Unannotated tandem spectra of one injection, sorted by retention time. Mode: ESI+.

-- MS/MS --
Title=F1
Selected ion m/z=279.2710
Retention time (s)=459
• 83.049	93
• 95.088	108
• 96.087	70
• 107.084	64
• 135.119	43
• 149.135	66
• 253.236	38
• 279.268	1000

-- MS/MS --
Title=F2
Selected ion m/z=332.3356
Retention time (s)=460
• 91.055	795
• 121.100	77
• 126.096	120
• 227.200	132
• 240.268	1000
• 241.274	77
• 299.088	62
• 300.204	159
• 312.335	167
• 313.256	105

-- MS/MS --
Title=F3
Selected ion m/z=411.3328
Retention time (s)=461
• 83.084	42
• 107.087	50
• 111.079	59
• 123.119	82
• 133.100	48
• 135.116	45
• 143.085	71
• 145.066	60
• 171.111	80
• 173.096	603
• 174.101	87
• 175.111	145
• 187.120	43
• 191.106	1000
• 192.110	86
• 198.107	49
• 199.117	42
• 213.129	41
• 215.144	42
• 225.131	59
• 229.160	56
• 391.992	41
• 393.317	230
• 394.313	116
• 395.336	48
• 409.288	62

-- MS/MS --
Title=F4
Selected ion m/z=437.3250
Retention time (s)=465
• 98.984	738
• 116.997	42
• 151.153	35
• 267.174	38
• 437.324	1000

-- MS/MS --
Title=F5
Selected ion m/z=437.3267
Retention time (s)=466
• 93.067	39
• 95.086	33
• 97.066	41
• 98.984	807
• 105.070	39
• 114.092	33
• 123.078	36
• 127.146	35
• 174.145	46
• 189.165	33
• 193.192	46
• 219.209	40
• 263.193	48
• 267.175	51
• 270.314	45
• 283.246	36
• 295.171	33
• 315.720	41
• 323.140	36
• 355.288	39
• 377.263	35
• 419.350	33
• 437.321	1000

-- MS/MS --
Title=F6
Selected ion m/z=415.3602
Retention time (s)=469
• 83.086	42
• 97.102	44
• 130.086	78
• 151.075	1000
• 152.081	125
• 165.091	65
• 177.093	97
• 191.105	290
• 205.138	45
• 255.216	40
• 309.276	93
• 396.328	61
• 415.356	115

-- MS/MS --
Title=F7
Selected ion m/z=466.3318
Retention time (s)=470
• 76.044	116
• 95.086	152
• 98.981	93
• 121.102	93
• 125.137	126
• 134.092	119
• 135.115	86
• 149.136	106
• 161.097	86
• 162.093	288
• 163.022	89
• 163.090	126
• 164.151	93
• 165.052	99
• 167.136	129
• 186.125	103
• 190.086	142
• 221.150	103
• 247.221	109
• 284.182	159
• 288.127	109
• 320.232	93
• 330.175	96
• 341.276	202
• 343.290	103
• 351.208	103
• 404.280	89
• 405.301	420
• 406.322	103
• 425.354	93
• 433.364	89
• 445.371	189
• 463.333	189
• 464.309	89
• 464.345	192
• 466.337	1000

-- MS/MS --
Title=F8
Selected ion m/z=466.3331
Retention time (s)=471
• 85.102	93
• 89.062	189
• 91.053	107
• 123.123	129
• 126.021	150
• 137.128	164
• 139.076	93
• 144.077	161
• 149.128	100
• 153.054	107
• 159.023	136
• 162.088	164
• 163.110	107
• 165.166	93
• 179.074	96
• 189.168	139
• 190.084	282
• 191.086	96
• 195.121	100
• 219.165	107
• 239.156	100
• 248.248	100
• 266.281	114
• 297.285	139
• 300.064	100
• 345.255	104
• 405.298	339
• 409.322	175
• 409.383	136
• 420.325	168
• 445.367	193
• 446.363	168
• 449.845	146
• 463.394	107
• 464.333	179
• 466.329	1000

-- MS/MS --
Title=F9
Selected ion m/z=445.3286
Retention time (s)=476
• 81.072	207
• 95.084	107
• 109.102	251
• 121.102	171
• 132.098	97
• 145.106	107
• 147.081	167
• 149.104	104
• 162.083	124
• 165.095	97
• 165.165	107
• 172.139	90
• 176.142	94
• 187.109	97
• 190.137	117
• 192.116	110
• 233.169	110
• 262.281	127
• 265.164	114
• 271.202	127
• 275.266	94
• 279.057	107
• 283.170	110
• 299.264	104
• 311.295	171
• 323.298	144
• 365.380	114
• 381.289	114
• 383.220	134
• 383.321	124
• 409.313	258
• 427.309	117
• 427.349	137
• 442.361	114
• 443.363	127
• 445.326	1000

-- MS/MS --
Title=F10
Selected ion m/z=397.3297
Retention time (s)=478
• 83.087	92
• 91.051	64
• 97.101	54
• 107.083	47
• 119.087	49
• 125.131	119
• 128.058	57
• 131.085	45
• 135.114	79
• 161.135	82
• 167.087	52
• 170.111	74
• 172.120	57
• 173.099	47
• 183.117	57
• 186.132	45
• 199.146	104
• 203.180	62
• 227.175	42
• 229.160	42
• 244.861	59
• 251.152	49
• 254.189	74
• 271.114	47
• 281.193	52
• 311.261	62
• 312.240	89
• 322.325	57
• 377.322	79
• 381.306	45
• 387.829	64
• 391.470	62
• 395.258	64
• 395.318	129
• 395.348	82
• 397.330	1000

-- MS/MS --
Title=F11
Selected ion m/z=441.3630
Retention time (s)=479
• 88.972	140
• 93.072	75
• 105.069	80
• 123.116	134
• 131.084	65
• 133.102	59
• 135.117	127
• 143.070	80
• 143.086	85
• 149.065	88
• 151.107	62
• 153.125	78
• 155.070	59
• 171.026	83
• 175.144	67
• 177.168	72
• 189.165	57
• 248.204	62
• 257.188	165
• 311.293	90
• 312.294	62
• 314.285	72
• 315.240	62
• 321.273	62
• 340.116	85
• 341.283	65
• 352.195	83
• 353.240	83
• 362.353	59
• 363.285	70
• 383.321	65
• 407.369	134
• 423.355	67
• 438.501	88
• 439.362	62
• 441.359	1000

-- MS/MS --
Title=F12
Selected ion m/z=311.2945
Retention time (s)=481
• 84.081	58
• 88.074	75
• 141.072	42
• 147.083	50
• 184.208	40
• 226.013	50
• 240.271	60
• 269.283	36
• 270.276	71
• 293.026	56
• 309.282	38
• 311.296	1000

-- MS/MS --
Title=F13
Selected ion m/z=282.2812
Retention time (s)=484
• 83.079	90
• 95.079	90
• 113.096	71
• 121.103	82
• 124.077	71
• 139.112	65
• 153.131	84
• 177.119	60
• 229.886	68
• 259.860	82
• 266.254	76
• 282.281	1000

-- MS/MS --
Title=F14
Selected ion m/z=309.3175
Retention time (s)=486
• 81.070	230
• 95.091	310
• 123.118	159
• 125.098	214
• 125.129	206
• 153.093	286
• 192.880	222
• 198.187	190
• 214.863	143
• 216.141	278
• 255.223	238
• 270.282	278
• 271.286	198
• 274.180	206
• 290.208	159
• 309.314	1000

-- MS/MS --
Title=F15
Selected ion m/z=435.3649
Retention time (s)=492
• 98.984	1000
• 116.995	48
• 268.171	58
• 311.296	403
• 417.362	62
• 433.301	53

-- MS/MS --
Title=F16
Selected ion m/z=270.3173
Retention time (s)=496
• 189.132	1000

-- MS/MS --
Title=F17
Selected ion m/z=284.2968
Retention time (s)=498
• 84.082	49
• 145.102	71
• 145.119	61
• 162.891	61
• 163.117	88
• 229.019	66
• 239.140	42
• 242.283	108
• 284.297	1000

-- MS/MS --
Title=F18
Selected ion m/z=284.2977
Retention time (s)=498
• 85.103	51
• 89.060	47
• 97.104	43
• 123.118	41
• 156.096	39
• 205.191	41
• 242.184	47
• 242.283	43
• 247.176	66
• 259.902	60
• 282.277	83
• 284.295	1000

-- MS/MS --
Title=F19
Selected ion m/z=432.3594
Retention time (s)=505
• 81.070	71
• 85.108	43
• 98.957	67
• 98.984	887
• 109.102	146
• 110.104	145
• 122.074	42
• 133.083	42
• 133.108	46
• 151.074	85
• 152.084	167
• 153.057	81
• 163.071	44
• 164.084	227
• 176.081	130
• 189.095	94
• 190.096	51
• 191.105	902
• 192.108	132
• 194.998	58
• 198.011	51
• 202.130	42
• 217.129	85
• 221.121	72
• 267.174	108
• 281.115	41
• 333.108	42
• 359.408	50
• 394.376	51
• 409.128	42
• 412.363	41
• 414.329	85
• 415.371	47
• 429.370	56
• 430.368	95
• 432.357	1000

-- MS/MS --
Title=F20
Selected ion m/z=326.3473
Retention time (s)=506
• 81.069	61
• 84.079	47
• 111.116	47
• 187.108	53
• 201.164	48
• 257.274	55
• 271.206	48
• 284.297	1000
• 285.297	450
• 307.187	61
• 324.328	126

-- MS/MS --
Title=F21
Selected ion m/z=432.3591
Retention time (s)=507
• 98.984	1000
• 116.992	47
• 135.081	80
• 151.075	193
• 152.077	107
• 153.059	50
• 155.083	47
• 161.095	60
• 164.082	243
• 164.984	48
• 165.093	95
• 166.982	87
• 175.115	87
• 189.091	185
• 190.094	70
• 190.905	60
• 191.108	499
• 192.113	123
• 196.003	88
• 200.113	50
• 217.130	48
• 231.133	91
• 231.217	58
• 245.231	77
• 267.818	50
• 281.093	48
• 289.257	45
• 325.304	53
• 326.316	90
• 343.260	53
• 382.354	72
• 386.312	63
• 413.356	188
• 414.343	131
• 415.366	45
• 432.358	607

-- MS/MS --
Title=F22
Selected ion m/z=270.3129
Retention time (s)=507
• 123.087	83
• 135.106	99
• 137.064	54
• 149.135	43
• 172.089	78
• 189.123	46
• 268.266	54
• 270.317	1000

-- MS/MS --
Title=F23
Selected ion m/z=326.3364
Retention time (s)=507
• 284.294	1000
• 285.299	230

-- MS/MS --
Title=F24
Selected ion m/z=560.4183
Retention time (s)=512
• 86.058	88
• 87.047	99
• 89.059	41
• 97.099	42
• 99.078	133
• 101.095	103
• 115.111	388
• 117.091	1000
• 118.094	108
• 119.088	43
• 124.003	54
• 146.114	59
• 166.131	44
• 173.121	66
• 173.153	286
• 174.152	56
• 175.132	527
• 201.113	45
• 202.146	52
• 233.176	482
• 234.171	66
• 245.174	46
• 261.197	43
• 273.180	48
• 291.221	158
• 292.226	60
• 311.290	80
• 526.421	45
• 544.434	64
• 557.440	605
• 558.440	387

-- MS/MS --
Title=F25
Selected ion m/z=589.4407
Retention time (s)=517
• 86.058	323
• 87.043	228
• 115.111	376
• 117.092	1000
• 118.094	185
• 123.998	132
• 166.125	104
• 173.153	874
• 175.134	458
• 177.162	141
• 229.118	98
• 231.199	233
• 232.183	96
• 232.810	149
• 233.174	303
• 265.158	104
• 281.236	101
• 291.214	141
• 310.320	152
• 311.292	225
• 334.251	267
• 346.349	132
• 347.327	101
• 352.253	424
• 353.248	110
• 366.264	152
• 367.273	124
• 488.372	98
• 519.898	104
• 572.434	98
• 572.475	160
• 573.397	98
• 586.045	118
• 587.053	124
• 587.411	166
• 587.504	101

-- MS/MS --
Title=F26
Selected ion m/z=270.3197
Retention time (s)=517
• 100.075	60
• 103.070	98
• 112.127	65
• 125.094	47
• 229.095	74
• 233.182	38
• 252.227	91
• 270.316	1000

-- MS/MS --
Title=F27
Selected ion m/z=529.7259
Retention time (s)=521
• 101.096	73
• 111.084	67
• 115.075	81
• 117.090	1000
• 146.112	75
• 153.052	94
• 158.978	73
• 159.096	86
• 160.110	78
• 166.093	67
• 169.104	73
• 175.134	521
• 176.136	108
• 188.072	86
• 189.133	73
• 199.098	75
• 204.148	113
• 227.204	156
• 230.104	91
• 233.179	266
• 234.172	89
• 235.203	86
• 235.241	73
• 236.243	89
• 237.170	86
• 241.206	70
• 262.201	89
• 283.264	234
• 339.322	183
• 346.791	75
• 413.345	70
• 508.461	75
• 526.375	140
• 526.479	113
• 527.372	105
• 527.430	102

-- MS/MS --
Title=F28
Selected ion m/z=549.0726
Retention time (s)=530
• 81.066	206
• 87.036	105
• 100.084	101
• 108.083	150
• 115.073	109
• 116.078	130
• 117.091	712
• 118.097	113
• 121.104	113
• 133.091	194
• 141.082	121
• 146.112	911
• 147.070	134
• 147.118	101
• 151.148	113
• 157.121	227
• 157.866	154
• 163.033	121
• 171.136	332
• 172.139	283
• 175.134	1000
• 199.170	304
• 227.195	227
• 233.176	211
• 234.157	105
• 234.185	105
• 235.163	138
• 250.251	101
• 255.232	539
• 265.174	134
• 280.255	130
• 299.258	206
• 311.306	154
• 360.739	142
• 479.261	105
• 546.527	130

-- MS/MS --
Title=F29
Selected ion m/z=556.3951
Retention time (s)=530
• 85.101	54
• 117.090	129
• 124.085	49
• 135.119	51
• 175.134	92
• 215.147	67
• 233.172	87
• 553.406	1000
• 554.414	477
• 554.516	41

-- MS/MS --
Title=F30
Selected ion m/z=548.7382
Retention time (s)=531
• 87.048	97
• 99.079	226
• 107.087	86
• 117.090	1000
• 133.094	135
• 135.099	155
• 137.104	83
• 146.112	163
• 157.121	186
• 171.145	218
• 173.111	69
• 175.135	507
• 204.154	115
• 233.177	312
• 235.163	100
• 251.192	97
• 255.233	278
• 266.283	69
• 280.264	69
• 291.206	72
• 292.229	72
• 293.293	75
• 295.270	69
• 298.280	75
• 310.308	72
• 311.297	69
• 312.299	103
• 349.266	178
• 350.269	75
• 387.285	75
• 411.277	69
• 431.357	75
• 433.514	112
• 489.384	77
• 490.387	89
• 546.835	97

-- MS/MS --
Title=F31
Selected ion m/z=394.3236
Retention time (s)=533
• 83.085	50
• 95.086	48
• 125.131	76
• 157.100	95
• 165.068	52
• 181.103	84
• 194.112	46
• 195.118	247
• 196.122	113
• 197.133	69
• 207.118	44
• 209.135	148
• 211.144	59
• 223.149	133
• 224.158	60
• 225.165	46
• 236.156	58
• 237.170	46
• 238.173	58
• 249.163	178
• 250.166	172
• 251.179	1000
• 252.186	191
• 253.158	40
• 267.174	84
• 277.197	52
• 306.238	44
• 374.292	53
• 375.302	58
• 376.314	886
• 377.315	258
• 378.320	50
• 394.321	184

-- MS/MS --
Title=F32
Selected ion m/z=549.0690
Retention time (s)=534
• 99.079	78
• 101.095	95
• 108.086	129
• 115.073	98
• 117.059	44
• 117.091	1000
• 118.097	72
• 137.103	83
• 146.114	333
• 146.156	59
• 166.125	72
• 175.134	786
• 177.134	52
• 182.166	44
• 184.176	56
• 196.153	49
• 204.152	193
• 217.170	51
• 233.153	47
• 233.176	229
• 234.171	85
• 294.133	52
• 296.272	67
• 299.254	137
• 301.729	46
• 309.231	82
• 313.264	54
• 341.337	59
• 351.266	46
• 483.351	75
• 529.484	44
• 546.373	42
• 546.463	64
• 547.317	88
• 547.365	56
• 547.554	46

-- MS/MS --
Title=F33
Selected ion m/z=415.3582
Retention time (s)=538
• 83.084	54
• 95.083	130
• 116.057	52
• 135.080	132
• 137.061	47
• 141.058	45
• 151.075	1000
• 153.056	258
• 162.072	95
• 163.077	76
• 167.142	50
• 171.118	61
• 176.090	90
• 177.090	277
• 189.089	121
• 190.092	47
• 191.104	329
• 191.133	59
• 192.114	144
• 205.123	291
• 219.140	106
• 231.248	64
• 233.225	52
• 248.176	64
• 252.149	54
• 311.299	61
• 317.251	54
• 337.253	61
• 345.285	69
• 375.368	57
• 395.374	52
• 396.393	80
• 397.345	76
• 413.370	85
• 413.411	85
• 415.360	570

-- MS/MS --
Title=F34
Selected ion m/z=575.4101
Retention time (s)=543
• 81.031	376
• 98.987	83
• 99.079	124
• 115.079	60
• 117.091	1000
• 118.092	147
• 137.106	78
• 149.128	61
• 157.102	75
• 157.117	57
• 175.133	427
• 186.123	266
• 204.156	161
• 204.807	56
• 215.146	260
• 227.201	62
• 233.150	61
• 233.177	228
• 244.164	140
• 259.849	60
• 277.217	71
• 278.242	54
• 291.221	101
• 302.205	101
• 331.212	57
• 339.332	54
• 349.267	63
• 408.314	54
• 505.334	66
• 559.466	134
• 572.451	94
• 573.365	161
• 573.421	82
• 573.449	78
• 573.502	101
• 575.415	140

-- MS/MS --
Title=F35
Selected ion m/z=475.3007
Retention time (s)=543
• 89.057	42
• 98.984	1000
• 107.070	47
• 113.132	51
• 169.194	42
• 180.116	44
• 186.164	41
• 251.051	154
• 267.173	250
• 285.192	45
• 307.103	45
• 363.173	204
• 364.178	145
• 374.272	41
• 391.311	41
• 395.373	61
• 419.229	62
• 435.301	41
• 435.359	302
• 473.276	124
• 473.307	135
• 475.303	156

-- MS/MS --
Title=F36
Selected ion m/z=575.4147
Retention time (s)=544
• 75.044	144
• 81.030	179
• 101.096	211
• 117.089	914
• 146.111	348
• 175.133	1000
• 185.113	115
• 186.099	134
• 186.123	527
• 188.100	102
• 189.118	118
• 195.147	102
• 213.170	102
• 215.147	335
• 229.122	112
• 233.174	856
• 244.149	121
• 244.171	125
• 245.173	112
• 259.851	118
• 262.198	172
• 273.182	102
• 277.215	141
• 291.218	150
• 292.220	102
• 299.247	105
• 302.221	128
• 339.333	109
• 371.253	137
• 389.251	137
• 443.358	112
• 526.419	112
• 531.461	112
• 560.492	134
• 573.355	364
• 575.412	377

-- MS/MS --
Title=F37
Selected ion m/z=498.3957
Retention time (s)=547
• 87.046	85
• 98.983	430
• 99.079	46
• 100.989	55
• 116.993	69
• 135.122	36
• 139.065	35
• 151.145	43
• 155.005	36
• 159.115	35
• 179.087	54
• 205.121	74
• 228.248	47
• 267.174	104
• 270.280	35
• 271.295	35
• 279.148	57
• 288.293	39
• 295.182	47
• 305.145	57
• 315.195	39
• 333.720	38
• 387.810	35
• 410.345	63
• 452.307	42
• 452.384	555
• 453.393	108
• 457.341	73
• 462.442	36
• 473.146	47
• 476.387	35
• 480.481	101
• 495.358	36
• 496.292	44
• 496.489	38
• 498.395	1000

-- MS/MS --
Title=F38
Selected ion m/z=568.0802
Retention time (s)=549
• 117.090	131
• 175.133	127
• 233.176	116
• 281.294	174
• 282.279	1000
• 283.280	168
• 299.308	245
• 309.327	138
• 310.311	959
• 311.312	162
• 327.342	158
• 328.339	88
• 565.570	674
• 566.569	482

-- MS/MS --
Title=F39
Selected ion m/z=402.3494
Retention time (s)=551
• 83.085	8
• 97.101	9
• 121.065	15
• 135.080	9
• 136.051	70
• 137.060	201
• 138.067	101
• 139.070	10
• 150.068	36
• 151.076	21
• 162.070	10
• 163.075	40
• 177.092	159
• 178.092	17
• 191.108	22
• 402.350	1000

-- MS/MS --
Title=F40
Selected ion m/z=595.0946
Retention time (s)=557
• 81.031	228
• 108.087	196
• 109.099	117
• 117.089	783
• 118.090	92
• 146.121	115
• 155.145	74
• 157.101	74
• 175.134	1000
• 178.166	76
• 186.125	336
• 198.112	83
• 215.149	270
• 224.234	117
• 233.177	433
• 236.232	85
• 244.169	221
• 251.250	81
• 262.195	171
• 262.253	115
• 264.275	113
• 272.981	90
• 291.219	184
• 292.220	101
• 302.211	90
• 310.308	143
• 331.227	81
• 334.241	111
• 337.275	260
• 349.262	122
• 355.073	101
• 369.234	83
• 465.344	97
• 561.451	212
• 576.562	131
• 577.570	99

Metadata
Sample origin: Homo sapiens
Acquired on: maXis
Study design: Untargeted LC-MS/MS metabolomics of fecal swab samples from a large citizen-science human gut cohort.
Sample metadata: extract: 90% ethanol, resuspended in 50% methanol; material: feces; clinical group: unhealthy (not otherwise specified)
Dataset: AmericanGut3K dataset
